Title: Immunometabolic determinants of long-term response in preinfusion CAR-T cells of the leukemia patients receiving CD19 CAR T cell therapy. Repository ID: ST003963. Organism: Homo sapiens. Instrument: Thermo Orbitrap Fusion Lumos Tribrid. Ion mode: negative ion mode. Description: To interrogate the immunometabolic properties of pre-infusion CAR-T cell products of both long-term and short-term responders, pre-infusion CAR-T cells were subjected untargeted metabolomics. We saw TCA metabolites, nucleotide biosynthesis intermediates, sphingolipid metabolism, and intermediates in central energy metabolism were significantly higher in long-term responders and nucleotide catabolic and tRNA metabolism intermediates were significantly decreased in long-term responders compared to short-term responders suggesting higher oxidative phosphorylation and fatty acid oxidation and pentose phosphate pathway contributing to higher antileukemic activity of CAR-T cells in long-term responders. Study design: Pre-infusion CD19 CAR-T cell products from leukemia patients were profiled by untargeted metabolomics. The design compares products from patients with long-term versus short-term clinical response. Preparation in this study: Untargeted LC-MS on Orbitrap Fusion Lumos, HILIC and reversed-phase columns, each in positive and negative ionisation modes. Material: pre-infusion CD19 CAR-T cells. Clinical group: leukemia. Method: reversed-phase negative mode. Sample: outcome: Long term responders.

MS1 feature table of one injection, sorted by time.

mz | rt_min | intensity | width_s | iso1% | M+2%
142.9756 | 1.04 | 9.1e4 | 7 | - | -
425.0931 | 1.04 | 8.7e4 | 3 | - | -
481.9706 | 1.04 | 8.0e4 | 3 | - | -
168.9914 | 1.04 | 7.1e4 | 5 | - | -
383.8102 | 1.04 | 7.0e4 | 4 | - | -
612.9973 | 1.04 | 6.2e4 | 3 | - | -
656.9804 | 1.04 | 4.7e4 | 3 | - | -
255.8164 | 1.04 | 4.5e4 | 3 | - | -
445.9939 | 1.05 | 2.7e5 | 3 | 17 | 19
737.2002 | 1.05 | 2.6e5 | 3 | 30 | -
173.8434 | 1.05 | 2.4e5 | 6 | - | -
175.8405 | 1.05 | 2.3e5 | 6 | - | -
715.2177 | 1.05 | 2.0e5 | 2 | 25 | -
181.0392 | 1.05 | 1.6e5 | 3 | - | -
159.9660 | 1.05 | 1.2e5 | 3 | - | -
355.0900 | 1.05 | 1.1e5 | 5 | - | -
170.8487 | 1.05 | 1.1e5 | 8 | - | -
178.8348 | 1.05 | 9.0e4 | 8 | - | -
265.8253 | 1.05 | 7.6e4 | 3 | - | -
199.8162 | 1.05 | 7.2e4 | 5 | - | -
431.0385 | 1.05 | 6.2e4 | 3 | - | -
857.1593 | 1.05 | 5.6e4 | 3 | - | -
483.9673 | 1.05 | 5.3e4 | 2 | - | -
333.0608 | 1.05 | 5.2e4 | 4 | - | -
286.8425 | 1.05 | 5.0e4 | 6 | - | -
179.8927 | 1.05 | 4.7e4 | 2 | - | -
289.0340 | 1.05 | 4.7e4 | 5 | - | -
507.9939 | 1.05 | 4.5e4 | 2 | - | -
605.9720 | 1.05 | 4.5e4 | 2 | - | -
197.8328 | 1.05 | 4.4e4 | 7 | - | -
197.8178 | 1.06 | 1.5e5 | 5 | - | -
195.8209 | 1.06 | 1.1e5 | 12 | - | -
186.9661 | 1.06 | 5.2e4 | 10 | - | -
224.8277 | 1.06 | 5.9e4 | 5 | - | -
284.8437 | 1.07 | 7.6e4 | 9 | - | -
112.9998 | 1.08 | 1.8e5 | 5 | - | -
202.0601 | 1.09 | 2.8e5 | 5 | - | -
165.0347 | 1.09 | 2.3e5 | 3 | - | -
245.0443 | 1.09 | 1.4e5 | 6 | - | -
377.0875 | 1.09 | 1.3e5 | 3 | - | -
305.8181 | 1.09 | 1.1e5 | 3 | - | -
375.0716 | 1.09 | 1.1e5 | 6 | - | -
159.8795 | 1.09 | 7.6e4 | 5 | - | -
201.3522 | 1.09 | 6.2e4 | 7 | - | -
345.0813 | 1.09 | 5.7e4 | 3 | - | -
437.0721 | 1.09 | 5.1e4 | 5 | - | -
565.0140 | 1.09 | 4.3e4 | 4 | - | -
307.8152 | 1.09 | 4.2e4 | 3 | - | -
117.9292 | 1.10 | 2.8e5 | 6 | - | -
203.7985 | 1.10 | 2.6e5 | 11 | - | -
136.9182 | 1.10 | 2.2e5 | 5 | - | -
127.8708 | 1.10 | 1.9e5 | 8 | - | -
164.8400 | 1.10 | 1.2e5 | 8 | - | -
128.0358 | 1.10 | 1.2e5 | 10 | - | -
316.7088 | 1.10 | 1.2e5 | 9 | - | -
121.0447 | 1.10 | 1.1e5 | 35 | - | -
188.8670 | 1.10 | 9.5e4 | 7 | - | -
341.7948 | 1.10 | 9.2e4 | 12 | - | -
314.7119 | 1.10 | 8.3e4 | 7 | - | -
318.7057 | 1.10 | 8.2e4 | 5 | - | -
297.7348 | 1.10 | 8.1e4 | 4 | - | -
222.8431 | 1.10 | 7.9e4 | 11 | - | -
330.8028 | 1.10 | 6.8e4 | 7 | - | -
166.8367 | 1.10 | 6.5e4 | 8 | - | -
190.8634 | 1.10 | 6.3e4 | 11 | - | -
339.7503 | 1.10 | 6.3e4 | 8 | - | -
224.8404 | 1.10 | 6.2e4 | 9 | - | -
295.7376 | 1.10 | 6.1e4 | 6 | - | -
523.0795 | 1.10 | 6.1e4 | 3 | - | -
343.7918 | 1.10 | 5.9e4 | 11 | - | -
279.7944 | 1.10 | 5.4e4 | 7 | - | -
270.7991 | 1.10 | 5.2e4 | 7 | - | -
363.7770 | 1.10 | 5.2e4 | 3 | - | -
337.7533 | 1.10 | 5.0e4 | 7 | - | -
328.8058 | 1.10 | 4.9e4 | 6 | - | -
439.0882 | 1.10 | 4.8e4 | 4 | - | -
134.8893 | 1.10 | 4.5e4 | 2 | - | -
281.7913 | 1.10 | 4.4e4 | 8 | - | -
202.8007 | 1.11 | 4.7e4 | 10 | - | -
268.8020 | 1.13 | 6.6e4 | 7 | - | -
202.0520 | 1.14 | 1.3e5 | 4 | - | -
201.6855 | 1.14 | 1.1e5 | 5 | - | -
112.9997 | 1.16 | 2.1e5 | 3 | - | -
413.6521 | 1.16 | 4.6e4 | 4 | - | -
162.8427 | 1.17 | 7.6e4 | 8 | - | -
200.9672 | 1.17 | 7.2e4 | 10 | - | -
316.8551 | 1.17 | 6.6e4 | 11 | - | -
411.6550 | 1.17 | 5.4e4 | 3 | - | -
226.0857 | 1.18 | 6.5e4 | 3 | - | -
380.0041 | 1.24 | 3.0e5 | 3 | - | -
664.1629 | 1.24 | 2.4e5 | 3 | 28 | -
420.0227 | 1.24 | 1.6e5 | 3 | - | -
431.1053 | 1.24 | 1.5e5 | 3 | 15 | -
126.9053 | 1.24 | 1.4e5 | 34 | - | -
683.2266 | 1.24 | 1.1e5 | 3 | - | -
146.9663 | 1.24 | 1.1e5 | 2 | - | -
119.9472 | 1.24 | 1.1e5 | 3 | - | -
382.0012 | 1.24 | 9.8e4 | 3 | - | -
719.2036 | 1.24 | 9.2e4 | 2 | - | -
557.0017 | 1.24 | 9.0e4 | 3 | - | -
308.0994 | 1.24 | 8.8e4 | 4 | - | -
517.0044 | 1.24 | 8.6e4 | 3 | - | -
181.9478 | 1.24 | 8.6e4 | 3 | - | -
487.9568 | 1.24 | 6.0e4 | 3 | - | -
116.0356 | 1.24 | 5.7e4 | 29 | - | -
722.1212 | 1.24 | 5.6e4 | 2 | - | -
163.8474 | 1.24 | 3.3e5 | 5 | - | -
161.8503 | 1.24 | 3.1e5 | 8 | - | -
202.0962 | 1.24 | 2.7e5 | 3 | - | -
174.8877 | 1.24 | 2.6e5 | 8 | - | -
429.0592 | 1.24 | 2.5e5 | 3 | 11 | -
202.0994 | 1.24 | 2.5e5 | 2 | - | -
440.0268 | 1.24 | 2.5e5 | 3 | 43 | -
118.9272 | 1.24 | 2.4e5 | 6 | - | -
110.9759 | 1.24 | 2.2e5 | 2 | - | -
231.8637 | 1.24 | 2.1e5 | 14 | - | -
202.4730 | 1.24 | 2.0e5 | 3 | - | -
559.0458 | 1.24 | 1.8e5 | 3 | - | -
421.9709 | 1.24 | 1.8e5 | 3 | 15 | -
241.7940 | 1.24 | 1.8e5 | 10 | - | -
201.6825 | 1.24 | 1.6e5 | 3 | - | -
442.0045 | 1.24 | 1.6e5 | 4 | - | -
187.8739 | 1.24 | 1.6e5 | 15 | - | -
257.8197 | 1.24 | 1.6e5 | 4 | - | -
555.0041 | 1.24 | 1.6e5 | 3 | - | -
277.7708 | 1.24 | 1.5e5 | 3 | - | -
255.8227 | 1.24 | 1.5e5 | 6 | - | -
493.0040 | 1.24 | 1.3e5 | 3 | - | -
501.9520 | 1.24 | 1.3e5 | 3 | - | -
203.8433 | 1.24 | 1.3e5 | 8 | - | -
202.1026 | 1.24 | 1.2e5 | 2 | - | -
219.8631 | 1.24 | 1.2e5 | 4 | - | -
507.0741 | 1.24 | 1.2e5 | 3 | - | -
186.8661 | 1.24 | 1.2e5 | 14 | - | -
243.7908 | 1.24 | 1.1e5 | 7 | - | -
279.7678 | 1.24 | 1.1e5 | 3 | - | -
495.0017 | 1.24 | 1.1e5 | 3 | - | -
170.8713 | 1.24 | 1.1e5 | 23 | - | -
111.0204 | 1.24 | 1.1e5 | 16 | - | -
503.9490 | 1.24 | 1.1e5 | 3 | - | -
176.8846 | 1.24 | 9.7e4 | 4 | - | -
165.8443 | 1.24 | 9.6e4 | 6 | - | -
390.0330 | 1.24 | 9.6e4 | 3 | - | -
211.8310 | 1.24 | 9.6e4 | 9 | - | -
409.0973 | 1.24 | 9.4e4 | 3 | - | -
189.8710 | 1.24 | 9.3e4 | 10 | - | -
491.9982 | 1.24 | 9.2e4 | 3 | - | -
503.0331 | 1.24 | 8.5e4 | 2 | - | -
102.9570 | 1.24 | 8.4e4 | 12 | - | -
513.0614 | 1.24 | 8.2e4 | 3 | - | -
188.8666 | 1.24 | 7.9e4 | 8 | - | -
497.9860 | 1.24 | 7.9e4 | 3 | - | -
508.0143 | 1.24 | 7.8e4 | 3 | 30 | -
219.8460 | 1.24 | 7.8e4 | 7 | - | -
527.9751 | 1.24 | 7.7e4 | 3 | 40 | -
433.0041 | 1.24 | 7.5e4 | 3 | - | -
129.8676 | 1.24 | 7.1e4 | 7 | - | -
549.9578 | 1.24 | 6.9e4 | 3 | - | -
236.8667 | 1.24 | 6.7e4 | 2 | - | -
256.8468 | 1.24 | 6.6e4 | 15 | - | -
254.8539 | 1.24 | 6.5e4 | 16 | - | -
777.1627 | 1.24 | 6.4e4 | 2 | - | -
201.0717 | 1.24 | 6.4e4 | 3 | - | -
617.0049 | 1.24 | 6.2e4 | 3 | - | -
402.0115 | 1.24 | 6.2e4 | 7 | - | -
213.8736 | 1.24 | 5.9e4 | 5 | - | -
236.8877 | 1.24 | 5.8e4 | 11 | - | -
579.0053 | 1.24 | 5.5e4 | 3 | - | -
523.0902 | 1.24 | 5.5e4 | 3 | - | -
121.9443 | 1.24 | 5.5e4 | 4 | - | -
197.8958 | 1.24 | 5.4e4 | 12 | - | -
128.8784 | 1.24 | 5.3e4 | 10 | - | -
233.8606 | 1.24 | 5.2e4 | 14 | - | -
523.9337 | 1.24 | 5.2e4 | 2 | - | -
399.0682 | 1.24 | 5.1e4 | 2 | - | -
519.0275 | 1.24 | 5.1e4 | 3 | - | -
332.7972 | 1.24 | 5.1e4 | 3 | - | -
461.9635 | 1.24 | 5.0e4 | 3 | - | -
296.8211 | 1.24 | 4.9e4 | 2 | - | -
259.8166 | 1.24 | 4.8e4 | 7 | - | -
589.9754 | 1.24 | 4.8e4 | 2 | - | -
537.0641 | 1.24 | 4.7e4 | 3 | - | -
505.9460 | 1.24 | 4.7e4 | 2 | - | -
505.0304 | 1.24 | 4.6e4 | 3 | - | -
612.9623 | 1.24 | 4.6e4 | 2 | - | -
134.8655 | 1.24 | 4.6e4 | 10 | - | -
244.8978 | 1.24 | 4.5e4 | 16 | - | -
489.9537 | 1.24 | 4.4e4 | 3 | - | -
222.9162 | 1.24 | 4.4e4 | 13 | - | -
529.9235 | 1.24 | 4.4e4 | 2 | - | -
254.9267 | 1.24 | 4.3e4 | 22 | - | -
437.9630 | 1.24 | 4.3e4 | 3 | - | -
585.9340 | 1.24 | 4.3e4 | 3 | - | -
156.8952 | 1.24 | 4.3e4 | 31 | - | -
321.7609 | 1.24 | 4.3e4 | 10 | - | -
223.9020 | 1.24 | 4.3e4 | 17 | - | -
178.2914 | 1.24 | 4.2e4 | 3 | - | -
159.8605 | 1.25 | 3.3e5 | 6 | - | -
343.9955 | 1.25 | 1.2e5 | 3 | - | -
587.0311 | 1.25 | 1.0e5 | 5 | - | -
126.8813 | 1.25 | 9.5e4 | 19 | - | -
617.9603 | 1.25 | 6.5e4 | 3 | - | -
172.8681 | 1.25 | 5.5e4 | 27 | - | -
161.8576 | 1.25 | 4.7e4 | 3 | - | -
121.0298 | 1.26 | 6.0e4 | 24 | - | -
112.9995 | 1.27 | 1.9e5 | 4 | - | -
125.0012 | 1.27 | 6.8e4 | 3 | - | -
133.9921 | 1.28 | 2.9e5 | 3 | - | -
727.9823 | 1.28 | 4.4e4 | 4 | - | -
547.9582 | 1.28 | 4.4e4 | 4 | - | -
658.9874 | 1.29 | 3.2e5 | 4 | 23 | -
694.9644 | 1.29 | 8.5e4 | 4 | 34 | 30
726.0348 | 1.29 | 8.2e4 | 5 | - | -
686.0161 | 1.29 | 6.4e4 | 5 | - | -
748.0166 | 1.29 | 5.2e4 | 3 | - | -
726.9749 | 1.29 | 4.3e4 | 5 | - | -
241.8924 | 1.32 | 2.5e5 | 15 | - | -
202.1025 | 1.32 | 1.1e5 | 2 | - | -
201.3523 | 1.32 | 8.7e4 | 3 | - | -
202.8092 | 1.32 | 8.3e4 | 3 | - | -
136.8948 | 1.32 | 6.0e4 | 17 | - | -
164.9574 | 1.33 | 3.1e5 | 18 | - | -
222.8113 | 1.33 | 2.8e5 | 4 | - | -
228.8462 | 1.33 | 1.7e5 | 5 | - | -
230.8432 | 1.33 | 1.0e5 | 5 | - | -
241.8239 | 1.33 | 7.3e4 | 2 | - | -
216.8222 | 1.33 | 5.9e4 | 4 | - | -
299.8513 | 1.33 | 4.3e4 | 13 | - | -
176.8752 | 1.34 | 5.5e4 | 5 | - | -
197.9034 | 1.36 | 2.3e5 | 15 | - | -
112.9994 | 1.36 | 2.1e5 | 4 | - | -
580.0472 | 1.36 | 1.9e5 | 6 | 20 | -
115.0038 | 1.36 | 1.2e5 | 4 | - | -
231.9318 | 1.36 | 1.0e5 | 10 | - | -
610.9768 | 1.36 | 1.0e5 | 7 | 39 | -
111.0201 | 1.36 | 9.2e4 | 4 | - | -
190.9734 | 1.36 | 6.1e4 | 3 | - | -
232.9396 | 1.36 | 4.6e4 | 4 | - | -
252.9733 | 1.36 | 4.6e4 | 3 | - | -
221.9026 | 1.37 | 6.3e4 | 5 | - | -
191.0200 | 1.37 | 4.6e4 | 7 | - | -
202.4730 | 1.39 | 1.5e5 | 3 | - | -
127.8704 | 1.41 | 3.0e5 | 5 | - | -
112.9993 | 1.41 | 2.1e5 | 4 | - | -
115.9209 | 1.41 | 1.8e5 | 10 | - | -
118.9270 | 1.41 | 1.6e5 | 9 | - | -
261.8512 | 1.41 | 1.5e5 | 12 | - | -
352.8541 | 1.41 | 1.3e5 | 11 | - | -
166.0182 | 1.41 | 1.2e5 | 3 | - | -
251.8225 | 1.41 | 9.7e4 | 15 | - | -
123.9466 | 1.41 | 9.6e4 | 15 | - | -
524.9396 | 1.41 | 9.0e4 | 9 | 16 | -
420.8417 | 1.41 | 7.9e4 | 11 | - | -
342.8253 | 1.41 | 7.2e4 | 12 | - | -
309.8800 | 1.41 | 5.8e4 | 14 | - | -
410.8130 | 1.41 | 5.8e4 | 11 | - | -
128.8782 | 1.41 | 5.3e4 | 17 | - | -
371.9014 | 1.44 | 4.8e4 | 12 | - | -
307.8565 | 1.44 | 4.5e4 | 11 | - | -
329.8389 | 1.44 | 4.3e4 | 11 | - | -
227.8946 | 1.44 | 1.8e5 | 15 | - | -
163.8977 | 1.44 | 7.7e4 | 10 | - | -
199.9006 | 1.44 | 7.5e4 | 15 | - | -
146.0461 | 1.44 | 7.4e4 | 5 | - | -
192.9294 | 1.44 | 6.6e4 | 10 | - | -
184.9164 | 1.44 | 6.1e4 | 25 | - | -
102.9569 | 1.44 | 5.8e4 | 13 | - | -
146.9236 | 1.44 | 5.5e4 | 10 | - | -
136.9100 | 1.45 | 7.0e4 | 29 | - | -
150.0424 | 1.45 | 5.2e4 | 3 | - | -
202.0550 | 1.46 | 2.8e5 | 4 | - | -
127.0151 | 1.46 | 1.3e5 | 114 | - | -
117.0195 | 1.46 | 1.2e5 | 38 | - | -
180.9000 | 1.46 | 1.2e5 | 29 | - | -
202.0445 | 1.46 | 9.2e4 | 2 | - | -
202.1082 | 1.46 | 8.4e4 | 5 | - | -
129.0196 | 1.46 | 8.0e4 | 42 | - | -
207.0506 | 1.46 | 5.9e4 | 72 | - | -
489.9343 | 1.46 | 5.2e4 | 3 | 31 | -
202.0612 | 1.47 | 3.2e5 | 6 | - | -
202.0993 | 1.47 | 2.8e5 | 2 | - | -
112.9994 | 1.47 | 2.2e5 | 4 | - | -
202.0963 | 1.47 | 2.0e5 | 3 | - | -
421.9463 | 1.47 | 1.8e5 | 3 | - | -
202.4740 | 1.47 | 1.3e5 | 3 | 49 | -
135.0508 | 1.47 | 9.8e4 | 101 | - | -
201.3522 | 1.47 | 7.5e4 | 3 | - | -
275.0887 | 1.47 | 7.2e4 | 3 | - | -
669.0478 | 1.47 | 4.8e4 | 3 | - | -
380.9878 | 1.48 | 2.8e5 | 5 | 9 | 27
391.0166 | 1.48 | 2.6e5 | 4 | 11 | -
501.0704 | 1.48 | 1.8e5 | 3 | 25 | -
442.9880 | 1.48 | 1.8e5 | 3 | 11 | -
412.9985 | 1.48 | 1.5e5 | 4 | - | -
201.6821 | 1.48 | 1.5e5 | 2 | - | -
402.9696 | 1.48 | 1.3e5 | 4 | - | -
426.0228 | 1.48 | 1.3e5 | 19 | - | -
421.0061 | 1.48 | 1.0e5 | 5 | - | -
647.0663 | 1.48 | 1.0e5 | 3 | - | -
411.9176 | 1.48 | 9.8e4 | 4 | 40 | 24
569.0579 | 1.48 | 8.6e4 | 4 | - | -
462.9472 | 1.48 | 7.0e4 | 3 | - | -
302.0050 | 1.48 | 6.5e4 | 2 | - | -
447.8939 | 1.48 | 4.7e4 | 3 | - | -
280.0230 | 1.48 | 4.4e4 | 3 | - | -
114.9342 | 1.49 | 2.6e5 | 3 | - | -
400.1397 | 1.50 | 7.4e4 | 4 | - | -
270.0523 | 1.51 | 3.3e5 | 4 | 8 | 17
207.0439 | 1.51 | 2.6e5 | 4 | - | -
225.0546 | 1.51 | 2.3e5 | 3 | - | -
473.2976 | 1.51 | 2.0e5 | 3 | 22 | -
427.2921 | 1.51 | 1.8e5 | 3 | 17 | -
259.0157 | 1.51 | 1.7e5 | 4 | - | -
338.1397 | 1.51 | 1.5e5 | 3 | - | -
304.1785 | 1.51 | 1.3e5 | 3 | - | -
189.0342 | 1.51 | 1.3e5 | 3 | - | -
351.1767 | 1.51 | 1.2e5 | 4 | 14 | 45
260.0234 | 1.51 | 1.2e5 | 4 | - | -
215.0256 | 1.51 | 1.1e5 | 3 | - | -
172.9916 | 1.51 | 1.0e5 | 4 | - | -
103.9203 | 1.51 | 8.1e4 | 4 | - | -
302.1628 | 1.51 | 6.8e4 | 3 | - | -
224.0469 | 1.51 | 6.3e4 | 3 | - | -
462.1617 | 1.51 | 5.0e4 | 3 | - | -
155.0464 | 1.51 | 5.0e4 | 4 | - | -
346.1732 | 1.51 | 5.0e4 | 3 | - | -
406.1272 | 1.51 | 5.0e4 | 3 | - | -
211.0387 | 1.51 | 4.9e4 | 3 | - | -
419.1642 | 1.51 | 4.9e4 | 4 | - | -
311.0557 | 1.51 | 4.6e4 | 3 | - | -
115.9208 | 1.52 | 3.3e5 | 6 | 12 | -
141.9127 | 1.52 | 3.1e5 | 4 | - | -
144.9236 | 1.52 | 2.4e5 | 11 | - | -
100.9337 | 1.52 | 2.1e5 | 6 | - | -
135.9022 | 1.52 | 2.0e5 | 27 | - | -
286.9607 | 1.52 | 1.5e5 | 5 | - | -
136.8918 | 1.52 | 1.5e5 | 6 | - | -
284.9637 | 1.52 | 1.5e5 | 5 | - | -
124.1220 | 1.52 | 1.3e5 | 4 | - | -
248.9870 | 1.52 | 1.3e5 | 4 | - | -
416.1560 | 1.52 | 1.3e5 | 3 | 16 | -
132.9236 | 1.52 | 1.3e5 | 7 | - | -
122.8943 | 1.52 | 1.2e5 | 7 | - | -
216.8538 | 1.52 | 1.2e5 | 25 | - | -
111.0201 | 1.52 | 1.0e5 | 16 | - | -
420.0989 | 1.52 | 1.0e5 | 3 | 21 | -
143.9098 | 1.52 | 9.9e4 | 4 | - | -
315.0503 | 1.52 | 9.5e4 | 4 | - | -
131.0353 | 1.52 | 9.5e4 | 42 | - | -
250.9839 | 1.52 | 8.0e4 | 5 | - | -
321.0162 | 1.52 | 7.8e4 | 6 | 20 | -
341.1477 | 1.52 | 7.7e4 | 3 | - | -
405.0196 | 1.52 | 7.4e4 | 6 | 27 | -
613.1407 | 1.52 | 7.2e4 | 4 | - | -
408.9625 | 1.52 | 6.2e4 | 5 | - | -
261.0126 | 1.52 | 6.2e4 | 3 | - | -
123.9021 | 1.52 | 6.2e4 | 3 | - | -
310.9873 | 1.52 | 5.9e4 | 4 | - | -
343.1441 | 1.52 | 5.8e4 | 3 | - | -
190.8889 | 1.52 | 5.2e4 | 44 | - | -
337.0321 | 1.52 | 5.2e4 | 6 | - | -
278.0603 | 1.52 | 5.0e4 | 4 | - | -
340.9748 | 1.52 | 5.0e4 | 6 | - | -
124.8913 | 1.52 | 4.8e4 | 5 | - | -
135.8949 | 1.52 | 4.7e4 | 6 | - | -
180.0575 | 1.52 | 4.7e4 | 3 | - | -
330.9461 | 1.52 | 4.6e4 | 4 | - | -
106.9438 | 1.52 | 4.6e4 | 5 | - | -
249.9949 | 1.52 | 4.5e4 | 4 | - | -
389.0036 | 1.52 | 4.4e4 | 6 | - | -
160.8929 | 1.52 | 4.4e4 | 26 | - | -
511.1014 | 1.52 | 4.2e4 | 4 | - | -
288.9580 | 1.53 | 4.8e4 | 4 | - | -
579.0892 | 1.53 | 4.3e4 | 4 | - | -
127.8703 | 1.54 | 2.2e5 | 5 | - | -
129.9365 | 1.55 | 9.0e4 | 13 | - | -
119.9076 | 1.56 | 8.3e4 | 4 | - | -
163.8976 | 1.56 | 7.1e4 | 4 | - | -
137.8992 | 1.56 | 5.9e4 | 24 | - | -
213.8733 | 1.56 | 4.2e4 | 4 | - | -
127.8703 | 1.57 | 2.7e5 | 3 | - | -
114.9341 | 1.57 | 2.4e5 | 4 | - | -
115.9207 | 1.57 | 2.2e5 | 5 | - | -
241.8922 | 1.57 | 1.8e5 | 7 | - | -
197.9033 | 1.57 | 1.8e5 | 7 | - | -
118.9269 | 1.57 | 1.7e5 | 6 | - | -
163.8470 | 1.57 | 1.1e5 | 4 | - | -
219.8627 | 1.57 | 7.0e4 | 4 | - | -
189.8708 | 1.57 | 6.2e4 | 5 | - | -
219.8456 | 1.57 | 5.1e4 | 5 | - | -
203.8432 | 1.57 | 4.2e4 | 3 | - | -
161.8500 | 1.58 | 1.2e5 | 4 | - | -
201.8038 | 1.58 | 7.1e4 | 3 | - | -
179.8416 | 1.58 | 5.4e4 | 4 | - | -
277.8213 | 1.59 | 2.4e5 | 2 | - | -
283.8560 | 1.59 | 2.1e5 | 3 | - | -
303.9137 | 1.59 | 6.4e4 | 5 | - | -
271.8318 | 1.59 | 6.0e4 | 2 | - | -
231.8634 | 1.59 | 5.9e4 | 9 | - | -
213.9185 | 1.59 | 5.8e4 | 5 | - | -
